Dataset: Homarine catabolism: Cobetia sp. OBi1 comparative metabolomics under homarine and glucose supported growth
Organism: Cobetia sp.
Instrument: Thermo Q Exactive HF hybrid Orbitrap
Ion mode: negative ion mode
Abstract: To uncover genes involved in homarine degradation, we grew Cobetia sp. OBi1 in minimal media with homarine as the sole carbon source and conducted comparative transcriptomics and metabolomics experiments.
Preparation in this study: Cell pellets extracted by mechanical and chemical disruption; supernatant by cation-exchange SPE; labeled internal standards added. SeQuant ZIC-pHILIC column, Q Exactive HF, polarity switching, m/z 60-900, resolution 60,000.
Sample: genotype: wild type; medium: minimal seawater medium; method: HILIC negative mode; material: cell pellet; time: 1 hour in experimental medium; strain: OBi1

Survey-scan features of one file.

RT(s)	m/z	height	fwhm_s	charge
504	314.924	3.8e4	20	-
504	110.043	3.8e4	16	-
504	152.042	3.6e4	11	-
504	94.003	3.3e4	10	-
505	213.783	1.9e5	14	-
505	124.121	1.8e5	26	-
505	178.815	1.8e5	19	-
505	215.781	1.3e5	13	-
505	180.812	8.3e4	15	-
505	217.779	4.1e4	16	-
506	278.055	7.7e4	15	-
506	76.987	6.1e4	6	-
506	134.071	4.0e4	16	-
506	127.050	3.1e4	15	-
507	119.024	3.7e4	26	-
507	310.928	2.9e4	12	-
507	160.051	2.8e4	20	-
508	176.904	2.2e5	19	-
508	66.009	7.7e4	14	-
508	230.952	7.7e4	15	-
508	232.950	6.1e4	24	-
508	243.062	6.1e4	17	-
508	162.067	5.7e4	49	-
508	312.926	5.4e4	21	-
508	261.984	3.7e4	23	-
508	107.037	2.9e4	17	-
508	173.046	2.8e4	11	-
508	91.039	2.8e4	8	-
509	189.016	7.7e4	16	-
509	266.979	4.4e4	24	-
509	93.019	4.0e4	11	-
510	95.984	3.7e4	9	-
510	211.277	3.3e4	18	-
510	215.082	3.2e4	11	-
510	210.938	2.9e4	8	-
511	114.935	1.9e5	7	-
511	95.975	9.2e4	113	-
511	116.892	5.1e4	19	-
511	242.103	4.8e4	30	-
511	76.958	2.8e4	10	-
512	132.899	7.1e4	75	-
512	218.103	3.6e4	16	-
512	99.044	3.2e4	30	-
513	108.019	7.6e4	34	-
513	69.008	6.1e4	15	-
513	61.004	5.5e4	30	-
513	138.030	4.3e4	7	-
513	149.046	4.0e4	35	-
513	150.030	2.8e4	24	-
514	174.946	5.7e4	22	-
514	137.891	5.6e4	28	-
514	187.002	3.8e4	16	-
515	114.935	1.9e5	15	-
515	61.027	5.6e4	12	-
515	61.005	3.4e4	13	-
515	238.128	3.0e4	14	-
515	156.043	2.9e4	14	-
515	140.071	2.8e4	15	-
516	171.831	2.5e5	30	-
516	120.056	1.5e5	15	-
516	163.062	1.2e5	25	-
516	105.045	1.1e5	8	-
516	110.035	1.1e5	10	-
516	171.067	1.1e5	31	-
516	90.009	1.0e5	5	-
516	159.067	8.6e4	33	-
516	93.008	8.3e4	34	-
516	114.894	5.4e4	21	-
516	172.062	4.7e4	10	-
516	89.013	4.5e4	11	-
516	172.948	4.5e4	11	-
516	108.056	4.0e4	32	-
516	184.062	3.6e4	22	-
516	116.034	3.5e4	16	-
516	133.953	2.8e4	9	-
516	110.024	2.8e4	18	-
517	74.961	8.2e4	48	-
517	84.019	5.4e4	13	-
517	117.091	2.8e4	15	-
518	135.894	1.5e5	77	-
518	173.828	8.3e4	33	-
518	328.169	7.2e4	14	-
518	268.976	6.5e4	23	-
518	273.101	4.7e4	7	-
518	109.941	2.8e4	6	-
519	269.055	1.5e5	11	-
519	218.033	6.2e4	21	-
519	271.052	5.6e4	12	-
519	170.996	3.9e4	18	-
519	270.974	3.2e4	24	-
520	164.035	4.9e4	69	-
520	88.987	3.3e4	35	-
521	196.801	3.3e4	6	-
522	128.071	8.6e4	14	-
523	288.909	2.3e5	43	-
523	216.036	1.9e5	35	-
523	188.092	1.4e5	18	-
523	258.056	1.2e5	22	-
523	157.907	5.2e4	15	-
523	195.051	3.3e4	22	-
